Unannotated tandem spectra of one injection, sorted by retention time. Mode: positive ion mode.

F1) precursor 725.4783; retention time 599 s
strong (>30%): 725.475
medium (5-30%): 723.693 723.536 723.494 723.443 722.533 722.460
weak (<5%): 723.955 723.766 723.309 723.199 722.950 722.797 722.111 721.800 679.433 525.332 467.292 447.287 438.280 409.259 380.230

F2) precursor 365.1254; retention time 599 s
strong (>30%): 365.125
medium (5-30%): 243.091 158.960 90.974
weak (<5%): 363.200 349.183 249.136 226.946 184.880

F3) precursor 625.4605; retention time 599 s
strong (>30%): 625.460 623.445
medium (5-30%): 623.391 623.013 622.009 346.238
weak (<5%): 622.498 622.433 609.465 607.451 539.985 347.246 345.231 324.198 319.211 318.206 316.192 289.171 275.153 247.122 223.123 194.123

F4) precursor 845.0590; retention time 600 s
strong (>30%): 845.058
weak (<5%): 843.547 842.895 842.559 842.230 841.890 841.557 737.482 679.436 621.404 563.360 505.319 447.278 389.243 117.087

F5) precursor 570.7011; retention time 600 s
strong (>30%): 570.701
medium (5-30%): 315.148
weak (<5%): 568.433 567.419 500.429 459.333 418.323 417.319 386.368 337.088 319.179 317.161 316.151 226.948 164.917 143.101 81.066

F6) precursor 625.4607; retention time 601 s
strong (>30%): 625.461 623.445
medium (5-30%): 623.389 622.010 275.155
weak (<5%): 623.013 622.494 622.434 607.454 539.987 525.372 347.245 346.239 345.225 344.219 343.212 318.209 317.198 289.169 276.158 247.125 223.125

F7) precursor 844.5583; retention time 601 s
strong (>30%): 844.558
weak (<5%): 842.898 842.562 842.228 841.895 841.556 679.436 621.400 563.357 505.319 447.282 389.241

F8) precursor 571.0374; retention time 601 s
strong (>30%): 571.036
medium (5-30%): 569.398 315.147
weak (<5%): 569.512 569.446 569.301 568.485 568.438 568.402 563.359 447.279 418.327 417.328 409.260 365.128 319.180 316.152 226.947 164.918 158.958 117.090 90.973

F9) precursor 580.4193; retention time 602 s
strong (>30%): 580.420
medium (5-30%): 578.473 562.411 387.371 386.367 195.081 194.075 164.916
weak (<5%): 578.432 577.461 577.434 564.404 563.411 550.411 533.424 178.079 177.052 167.066 165.051 149.055 142.935 137.055

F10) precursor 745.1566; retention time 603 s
strong (>30%): 745.159 741.806
medium (5-30%): 742.812 742.474 742.139 741.470
weak (<5%): 743.516 743.465 743.135 742.992 741.560 727.133 726.790 726.147 725.810 725.476 505.315 496.814 496.312 409.260 389.242 262.247

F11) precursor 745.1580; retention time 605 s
strong (>30%): 745.159
medium (5-30%): 742.480 742.140 741.804 741.472
weak (<5%): 743.510 743.143 742.808 741.558 727.465 727.134 726.798 726.141 725.805 725.476 679.445 554.864 505.317 496.318 467.798 447.279 262.245

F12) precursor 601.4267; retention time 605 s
strong (>30%): 601.423 317.163
medium (5-30%): 599.443 599.412 318.167 315.150
weak (<5%): 598.869 598.626 598.496 598.454 585.471 343.179 324.197 319.171 316.152 158.959

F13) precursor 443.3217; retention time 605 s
strong (>30%): 443.322
medium (5-30%): 440.499 389.161 333.102 259.025 179.063
weak (<5%): 441.418 441.303 440.411 388.249 315.084 149.130

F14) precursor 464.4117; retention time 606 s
strong (>30%): 464.412
medium (5-30%): 462.396
weak (<5%): 461.389

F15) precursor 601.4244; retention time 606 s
strong (>30%): 601.424 317.164
medium (5-30%): 599.444 599.419 318.166
weak (<5%): 598.477 598.439 598.368 585.466 411.350 319.175 315.146

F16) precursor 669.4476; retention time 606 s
strong (>30%): 669.447
medium (5-30%): 667.468 666.454
weak (<5%): 667.912 667.753 667.612 667.186 666.940 666.679 666.186 665.931 601.415 383.203 365.249 364.249 347.238 317.163 264.162 263.153 226.947 207.130 115.109

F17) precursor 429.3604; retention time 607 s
strong (>30%): 165.086
medium (5-30%): 429.361 427.330 233.146 226.946 205.115 191.101 177.085 166.088 163.144 163.108 158.959 149.128 149.092 135.114 123.114 90.975
weak (<5%): 215.140 206.121 137.091 135.076 109.097

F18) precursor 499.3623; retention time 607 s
strong (>30%): 499.361 215.098 158.959 90.973
medium (5-30%): 497.428 497.348 497.303 496.429 496.390 480.470 479.421 478.415 457.321 365.133 243.129 226.946 112.083 84.077 70.063

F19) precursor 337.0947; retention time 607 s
strong (>30%): 337.095
medium (5-30%): 335.173
weak (<5%): 334.319

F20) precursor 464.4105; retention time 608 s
strong (>30%): 464.410
medium (5-30%): 462.395
weak (<5%): 461.383

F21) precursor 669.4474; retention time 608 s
strong (>30%): 669.446
medium (5-30%): 667.469
weak (<5%): 667.917 667.739 667.178 666.937 666.686 666.446 666.188 665.936 389.251 365.256 364.247 347.245 307.179 263.155 234.155 226.945 207.132 194.123 173.150 115.107

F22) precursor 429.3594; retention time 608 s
strong (>30%): 165.086
medium (5-30%): 429.359 275.194 233.147 219.132 205.117 191.100 177.087 175.106 166.089 163.108 158.962 149.092 137.091 109.099 90.974
weak (<5%): 261.177 187.106 177.125 135.112 135.075 95.082

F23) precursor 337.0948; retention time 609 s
strong (>30%): 337.096
medium (5-30%): 335.171

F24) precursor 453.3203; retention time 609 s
strong (>30%): 187.031
medium (5-30%): 453.320 451.396 450.395 188.035
weak (<5%): 205.041

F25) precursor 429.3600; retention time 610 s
strong (>30%): 165.086
medium (5-30%): 429.360 219.133 205.117 191.101 177.087 175.107 166.090 163.107 149.092 137.092
weak (<5%): 289.207 275.192 261.178 233.147 206.120 201.122 189.123 173.128 151.072 135.077 109.097

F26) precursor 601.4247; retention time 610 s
strong (>30%): 601.425 317.163
medium (5-30%): 599.417 411.348 319.175 318.166
weak (<5%): 598.629 598.466 585.467 412.352 345.196 323.246 321.231 319.217 315.147

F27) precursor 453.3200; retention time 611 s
strong (>30%): 187.031
medium (5-30%): 453.319 451.397 450.396 205.041 188.034
weak (<5%): 206.042

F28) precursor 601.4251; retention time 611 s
strong (>30%): 601.425 317.163
medium (5-30%): 599.408 319.177 318.167 315.149
weak (<5%): 598.432 598.376 585.474 501.376 411.354 386.365 345.194 323.245 321.228 316.146 226.943 158.961 137.129

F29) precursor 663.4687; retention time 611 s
strong (>30%): 663.469
medium (5-30%): 661.454 660.458 576.441 421.255
weak (<5%): 661.899 661.347 661.148 660.900 660.384 646.473 645.455 625.399 578.440 577.443 558.437 529.344 522.508 435.265 422.255 403.242 128.026

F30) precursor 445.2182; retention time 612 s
strong (>30%): 443.322
medium (5-30%): 445.217 443.430 442.427 389.156 315.087 259.026 179.064
weak (<5%): 443.205 390.264 390.157 333.101 307.284 287.097 165.086 158.960

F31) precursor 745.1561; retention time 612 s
strong (>30%): 745.157
weak (<5%): 743.521 743.465 743.125 742.553 742.490 741.805 741.498 737.482 679.445 621.392 554.356 525.337 505.319 496.315 467.800 467.295 447.277 438.779 438.277 409.256 380.236

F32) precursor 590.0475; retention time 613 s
strong (>30%): 590.048
weak (<5%): 588.531 588.490 588.413 587.859 587.619 587.526 587.405 586.422 563.351 547.433 447.282 389.241 324.193 305.156 282.144 267.124 194.075 142.934

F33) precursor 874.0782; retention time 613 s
strong (>30%): 874.078
weak (<5%): 872.562 737.475 679.438 621.396 563.358 505.316 447.275 389.238 186.119

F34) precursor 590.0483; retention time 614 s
strong (>30%): 590.048
weak (<5%): 588.532 588.467 588.423 587.532 587.453 587.418 587.365 505.316 447.273 324.195 282.150 142.934

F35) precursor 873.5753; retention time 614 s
strong (>30%): 873.576
weak (<5%): 871.740 737.479 679.439 621.397 563.361 505.319 389.241

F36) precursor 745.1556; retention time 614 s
strong (>30%): 745.156
weak (<5%): 743.530 742.784 742.537 741.808 741.475 737.476 679.434 621.394 525.837 525.337 496.814 496.310 467.293 447.278 438.777 438.279 409.758 409.252 389.239 380.237 351.216

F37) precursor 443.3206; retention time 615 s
strong (>30%): 443.319
medium (5-30%): 440.498 440.408 389.159 333.098 315.091
weak (<5%): 441.419 441.307 402.358 371.146 343.154 259.021 179.065 177.022

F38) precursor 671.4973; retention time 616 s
strong (>30%): 671.499 669.481 668.762 668.427 668.096
medium (5-30%): 669.946 669.097 385.223
weak (<5%): 669.762 669.339 668.658 668.163 667.915 667.485 653.752 401.224 386.224 364.245 361.225 346.238 263.153 207.128

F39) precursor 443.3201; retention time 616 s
strong (>30%): 443.319
medium (5-30%): 440.494 440.406 403.365 402.361 389.154 333.095 315.085 259.025 179.063
weak (<5%): 441.303 441.145 385.330 149.127

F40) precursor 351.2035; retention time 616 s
strong (>30%): 351.205
medium (5-30%): 349.183 333.195

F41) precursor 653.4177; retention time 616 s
strong (>30%): 653.420 651.474 337.094
medium (5-30%): 651.672 650.518 650.465 346.236 338.099
weak (<5%): 649.513 635.382 629.729 584.412 401.217 350.265 349.264 345.253 344.221 337.041 324.199 297.269 273.181 226.946

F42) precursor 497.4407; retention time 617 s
strong (>30%): 495.553 495.420 494.550 494.419 477.409 476.410 158.959 112.083
medium (5-30%): 497.437 495.364 494.500 494.318 478.416 466.390 453.320 386.370 226.945 189.086 187.031 90.973 71.066 70.063

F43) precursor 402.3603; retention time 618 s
strong (>30%): 402.361
medium (5-30%): 400.297 399.296 369.338 175.142 161.128 149.129 147.113 135.112 123.113 121.099 109.097 107.084 95.083
weak (<5%): 370.340 261.251 215.172 189.159 148.115 133.097 119.082 81.067

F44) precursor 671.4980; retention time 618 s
strong (>30%): 671.500 669.483 668.427
medium (5-30%): 669.097 668.764 668.094
weak (<5%): 669.945 669.766 668.546 668.166 667.926 653.752 653.416 651.477 414.288 401.214 386.223 385.224 385.186 364.246 304.155 263.156

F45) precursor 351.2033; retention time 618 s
strong (>30%): 351.203
medium (5-30%): 349.187 334.201 333.193

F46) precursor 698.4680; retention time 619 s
strong (>30%): 698.466
medium (5-30%): 695.554 695.503 627.410
weak (<5%): 696.775 696.560 696.505 696.458 695.207 694.944 694.550 682.672 682.427 670.463 669.461 629.429 628.408 427.235 419.247 417.213 226.946 158.960

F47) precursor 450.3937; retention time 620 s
strong (>30%): 450.396
medium (5-30%): 448.379 407.317 187.031
weak (<5%): 447.293 426.326 425.325 408.317

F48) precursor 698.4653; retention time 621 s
strong (>30%): 698.465
medium (5-30%): 669.457
weak (<5%): 696.778 696.567 696.517 695.555 695.514 695.462 695.200 694.546 670.464 630.433 629.425 628.420 627.415 427.240 420.241 419.239 417.218 287.186 226.940 173.151

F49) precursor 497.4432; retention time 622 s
strong (>30%): 497.442 495.557 495.421 494.550 494.421 477.413 476.409 386.369 158.959 112.084 70.062
medium (5-30%): 478.403 387.367 226.944 133.014 113.087 90.973

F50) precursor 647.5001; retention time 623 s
strong (>30%): 647.500 645.484 337.093
medium (5-30%): 644.473 579.493 578.493 367.271 365.254 363.242 338.097 337.225
weak (<5%): 645.903 645.341 580.503 368.275 345.231 344.222 342.209 339.244 333.155 164.916 142.935

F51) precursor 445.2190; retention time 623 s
strong (>30%): 443.321
medium (5-30%): 445.219 442.425 389.158 315.087 179.063
weak (<5%): 443.432 443.226 407.321 402.357 385.340 371.149 343.156 333.095 316.090 287.093 259.025 180.068

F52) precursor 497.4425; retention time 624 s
strong (>30%): 497.439 495.423 494.552 494.421 477.416 476.410 386.366 112.084 70.063
medium (5-30%): 495.556 480.418 479.432 478.417 387.370 226.945 158.959 133.020 113.087 90.973
weak (<5%): 481.397 110.093 86.095

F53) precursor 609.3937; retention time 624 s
strong (>30%): 609.394
medium (5-30%): 607.448 606.500 606.438
weak (<5%): 590.474 590.374 505.317 471.320 438.266 409.253 329.204 313.192 304.193 301.170 255.225 194.075

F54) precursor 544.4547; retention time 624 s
strong (>30%): 544.457 526.445 386.366
medium (5-30%): 542.450 541.451 528.453 527.448 524.487 456.406 437.366 387.371 158.111
weak (<5%): 541.400 541.341 508.434 457.406 388.372 337.095 235.121 141.086 140.104 123.078

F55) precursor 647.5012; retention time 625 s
strong (>30%): 647.500 645.485 337.094
medium (5-30%): 644.474 578.494 367.269 363.238 344.221 339.243 338.097 337.228
weak (<5%): 645.327 603.417 579.503 388.243 368.274 365.259 349.258 342.206 333.156 225.102 164.912

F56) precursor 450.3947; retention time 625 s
strong (>30%): 450.396
medium (5-30%): 448.379
weak (<5%): 448.276 447.279 187.030

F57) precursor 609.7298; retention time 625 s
strong (>30%): 609.727
medium (5-30%): 607.451
weak (<5%): 608.151 606.493 606.443 590.461 505.319 472.327 471.325 467.290 447.279 389.234 386.367 380.235 301.161

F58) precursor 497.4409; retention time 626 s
strong (>30%): 497.439 495.420 494.552 494.421 476.410 386.365 112.084 70.063
medium (5-30%): 495.553 481.426 480.413 478.424 477.409 387.368 226.945 158.961 90.972
weak (<5%): 495.327 479.421 187.031 113.086 71.066

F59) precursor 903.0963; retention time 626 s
strong (>30%): 903.096
weak (<5%): 901.581 900.583 900.273 899.936 899.594 737.476 680.444 679.437 629.433 621.400 563.355 447.277 186.119 117.087

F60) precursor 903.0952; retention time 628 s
strong (>30%): 903.096
weak (<5%): 901.579 899.930 679.434 621.395 563.357 505.320 389.239

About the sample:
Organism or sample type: Homo sapiens
MS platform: impact
Preparation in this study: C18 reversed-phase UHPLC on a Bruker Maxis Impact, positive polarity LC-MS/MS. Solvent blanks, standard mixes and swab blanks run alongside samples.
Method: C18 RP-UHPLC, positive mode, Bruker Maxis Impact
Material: Urine
Data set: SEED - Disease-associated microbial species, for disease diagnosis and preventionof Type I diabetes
